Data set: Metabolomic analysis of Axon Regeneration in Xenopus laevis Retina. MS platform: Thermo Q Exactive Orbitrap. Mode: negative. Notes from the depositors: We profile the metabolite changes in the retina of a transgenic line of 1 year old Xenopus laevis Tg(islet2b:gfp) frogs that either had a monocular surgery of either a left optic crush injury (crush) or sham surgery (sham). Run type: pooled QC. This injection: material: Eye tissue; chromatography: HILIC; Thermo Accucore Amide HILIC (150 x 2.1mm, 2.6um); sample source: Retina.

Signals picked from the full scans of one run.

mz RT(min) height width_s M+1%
68.994 1.51 8.8e4 16 -
251.846 1.51 8.2e4 15 -
215.880 1.51 7.2e4 8 -
209.948 1.51 7.1e4 8 -
224.803 1.51 6.8e4 8 -
82.971 1.51 4.9e4 8 -
207.918 1.51 4.3e4 4 -
168.886 1.51 4.3e4 4 -
173.084 1.51 4.1e4 4 9
242.899 1.51 3.9e4 8 -
159.878 1.51 3.7e4 19 -
189.931 1.51 3.7e4 5 -
144.991 1.51 3.4e4 18 -
137.008 1.51 3.3e4 13 -
197.803 1.51 2.9e4 17 -
220.834 1.51 2.9e4 24 -
159.886 1.51 2.8e4 20 -
138.004 1.51 2.5e4 15 -
172.083 1.51 2.4e4 4 -
247.892 1.51 2.2e4 16 -
242.896 1.51 2.0e4 10 -
110.975 1.51 1.9e4 22 -
122.893 1.51 1.9e4 20 -
232.858 1.51 1.8e4 14 -
292.896 1.51 1.8e4 13 -
199.886 1.51 1.8e4 8 -
228.821 1.51 1.8e4 16 -
172.091 1.51 1.6e4 16 -
124.983 1.51 1.5e4 14 -
408.179 1.51 1.4e4 4 -
156.055 1.51 1.3e4 3 -
195.816 1.51 1.3e4 8 -
177.844 1.51 1.3e4 4 -
281.126 1.51 1.2e4 4 -
161.884 1.51 1.2e4 19 -
132.864 1.51 1.2e4 6 -
286.072 1.51 1.2e4 12 -
216.821 1.51 1.2e4 6 -
159.866 1.51 1.1e4 4 -
273.827 1.51 1.1e4 9 -
247.853 1.51 9.9e3 8 -
332.123 1.51 9.2e3 25 -
278.865 1.51 8.2e3 12 -
180.830 1.51 7.1e3 6 -
149.912 1.51 5.9e3 17 -
242.887 1.51 5.6e3 13 -
197.835 1.51 4.8e3 14 -
87.716 1.53 5.5e3 13 -
164.835 1.58 7.0e4 4 -
137.008 1.58 5.7e4 6 -
156.056 1.58 1.5e4 6 -
192.958 1.58 8.2e3 15 -
234.855 1.60 8.3e3 6 -
129.975 1.62 9.3e4 5 -
123.901 1.62 9.1e4 7 -
328.128 1.62 6.9e4 7 18
180.972 1.62 6.3e4 5 -
213.883 1.62 6.1e4 6 22
197.889 1.62 5.7e4 6 -
191.000 1.62 5.5e4 12 -
189.931 1.62 5.4e4 4 -
188.861 1.62 4.5e4 5 21
249.099 1.62 4.3e4 6 -
207.918 1.62 4.3e4 6 -
128.958 1.62 4.2e4 5 -
197.812 1.62 4.1e4 5 -
180.899 1.62 3.8e4 5 -
248.960 1.62 3.7e4 5 -
142.896 1.62 3.5e4 10 -
194.988 1.62 3.4e4 21 -
195.815 1.62 3.2e4 8 -
216.884 1.62 3.1e4 7 -
105.959 1.62 2.8e4 10 -
112.986 1.62 2.5e4 13 -
146.938 1.62 2.5e4 6 -
197.963 1.62 2.3e4 5 -
119.946 1.62 2.3e4 5 -
345.183 1.62 2.1e4 4 -
210.883 1.62 2.1e4 6 -
102.956 1.62 2.0e4 17 -
206.921 1.62 1.9e4 5 -
265.877 1.62 1.9e4 5 -
199.809 1.62 1.8e4 24 -
197.814 1.62 1.6e4 5 -
152.924 1.62 1.5e4 4 -
203.844 1.62 1.5e4 4 -
98.906 1.62 1.5e4 4 -
214.892 1.62 1.4e4 10 -
182.896 1.62 1.4e4 8 -
253.843 1.62 1.4e4 10 -
225.827 1.62 1.4e4 5 -
176.836 1.62 1.3e4 7 -
178.833 1.62 1.3e4 10 -
308.171 1.62 1.3e4 5 -
223.912 1.62 1.2e4 25 -
192.928 1.62 1.2e4 5 -
231.071 1.62 1.2e4 6 -
211.946 1.62 1.2e4 5 -
244.897 1.62 1.1e4 6 -
82.953 1.62 1.1e4 6 -
